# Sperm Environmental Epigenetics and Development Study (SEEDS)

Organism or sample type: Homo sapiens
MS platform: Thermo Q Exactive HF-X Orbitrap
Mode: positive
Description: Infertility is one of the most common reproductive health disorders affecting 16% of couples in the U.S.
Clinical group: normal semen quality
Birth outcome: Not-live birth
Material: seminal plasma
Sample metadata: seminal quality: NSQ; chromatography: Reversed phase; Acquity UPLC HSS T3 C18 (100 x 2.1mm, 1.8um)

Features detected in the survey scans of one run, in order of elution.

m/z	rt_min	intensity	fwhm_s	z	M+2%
302.1960	6.56	1.4e6	6	-	-
698.5546	6.56	1.4e6	6	-	-
698.3538	6.56	1.3e6	6	-	-
598.0860	6.59	3.5e6	5	-	-
83.0216	6.62	1.8e6	61	-	-
205.0835	6.62	8.8e5	11	-	-
118.1227	6.64	1.9e7	32	-	-
118.9791	6.64	1.2e7	78	-	-
134.9965	6.64	1.1e7	19	-	-
166.9849	6.64	9.5e6	13	-	-
134.1176	6.64	9.2e6	144	-	-
636.6538	6.64	6.1e6	6	3	-
165.0887	6.64	2.9e6	13	-	-
487.0309	6.64	1.5e6	5	-	-
683.6016	6.67	2.5e7	5	-	-
173.0288	6.67	2.1e7	9	-	-
163.9766	6.67	1.9e7	9	-	-
683.3509	6.67	1.7e7	5	2	-
132.9583	6.67	1.3e7	9	-	-
196.0029	6.67	1.3e7	8	-	-
85.0284	6.67	4.1e6	6	-	-
488.2756	6.67	4.0e6	8	-	-
223.0940	6.67	2.7e6	6	-	-
740.3839	6.67	8.9e5	6	-	-
240.1594	6.70	2.2e6	9	2	-
621.1099	6.70	1.4e6	5	-	-
620.9098	6.70	1.2e6	5	-	-
775.8853	6.70	9.1e5	6	-	-
118.9793	6.72	1.1e7	6	1	-
612.5855	6.72	6.3e6	6	2	-
612.3347	6.72	4.8e6	6	2	-
805.4009	6.72	4.1e6	5	-	-
805.2004	6.72	3.4e6	5	-	-
215.1254	6.72	3.2e6	5	-	-
805.6015	6.72	2.5e6	5	-	-
805.8021	6.72	2.1e6	5	-	-
640.0562	6.72	2.0e6	6	1	-
640.3076	6.72	1.8e6	6	2	-
481.7738	6.72	1.4e6	6	2	-
486.2764	6.75	7.2e6	6	-	-
486.5274	6.75	3.4e6	6	-	-
604.5525	6.75	1.2e6	22	-	-
139.0730	6.78	2.1e7	24	-	-
163.9767	6.78	1.9e7	14	-	-
120.0809	6.78	4.6e6	6	-	-
715.7605	6.78	2.8e6	11	-	-
501.0336	6.78	1.9e6	6	-	-
716.1616	6.78	1.8e6	11	-	-
604.8032	6.78	1.4e6	16	-	-
621.7147	6.78	1.3e6	9	-	-
482.0265	6.78	1.1e6	11	-	-
716.3619	6.78	1.0e6	9	-	-
196.0029	6.80	1.2e7	14	1	-
132.9583	6.80	1.2e7	11	-	-
715.9610	6.80	3.9e6	11	-	-
490.2913	6.80	3.3e6	8	1	-
254.1624	6.80	3.0e6	11	-	-
776.6417	6.80	2.0e6	8	2	-
520.9589	6.80	1.8e6	11	-	-
758.8695	6.80	1.5e6	8	-	-
715.5602	6.80	1.5e6	6	-	-
776.8926	6.80	1.3e6	11	-	-
122.9750	6.80	1.3e6	44	-	-
181.0288	6.80	1.1e6	231	-	-
894.4498	6.80	1.1e6	6	-	-
621.9157	6.80	9.4e5	6	-	-
758.6193	6.80	8.2e5	5	-	-
207.0992	6.80	7.7e5	14	-	-
776.7898	6.83	2.3e7	8	-	-
776.5894	6.83	2.1e7	6	1	-
647.4927	6.83	1.9e7	8	-	-
647.3256	6.83	1.9e7	5	3	-
776.9904	6.83	1.8e7	6	-	-
554.9943	6.83	1.1e7	5	-	-
776.3893	6.83	1.1e7	6	1	-
777.1910	6.83	1.0e7	5	-	-
555.2809	6.83	9.5e6	5	-	-
647.8269	6.83	9.4e6	5	-	-
555.1375	6.83	9.1e6	6	-	-
647.1587	6.83	8.8e6	5	-	-
156.1021	6.83	7.1e6	5	-	-
555.4242	6.83	4.9e6	5	-	-
554.8510	6.83	4.1e6	5	-	-
304.1886	6.83	2.8e6	5	-	-
289.1620	6.83	1.5e6	10	-	-
298.1885	6.83	1.2e6	11	-	-
260.2170	6.83	8.3e5	17	-	-
339.1776	6.85	1.3e7	6	-	-
479.3117	6.85	8.5e6	6	1	-
486.5295	6.85	7.5e6	9	2	-
486.7803	6.85	6.8e6	9	-	-
231.1542	6.85	2.9e6	13	2	-
605.3067	6.85	1.4e6	6	-	-
337.1620	6.85	1.3e6	6	-	-
279.1590	6.88	8.7e5	11	-	-
215.1254	6.93	9.9e6	6	1	-
284.1855	6.93	7.9e5	13	-	-
132.9583	6.96	1.1e7	11	-	-
134.9965	6.96	9.9e6	28	-	-
211.0941	6.96	7.7e5	31	-	-
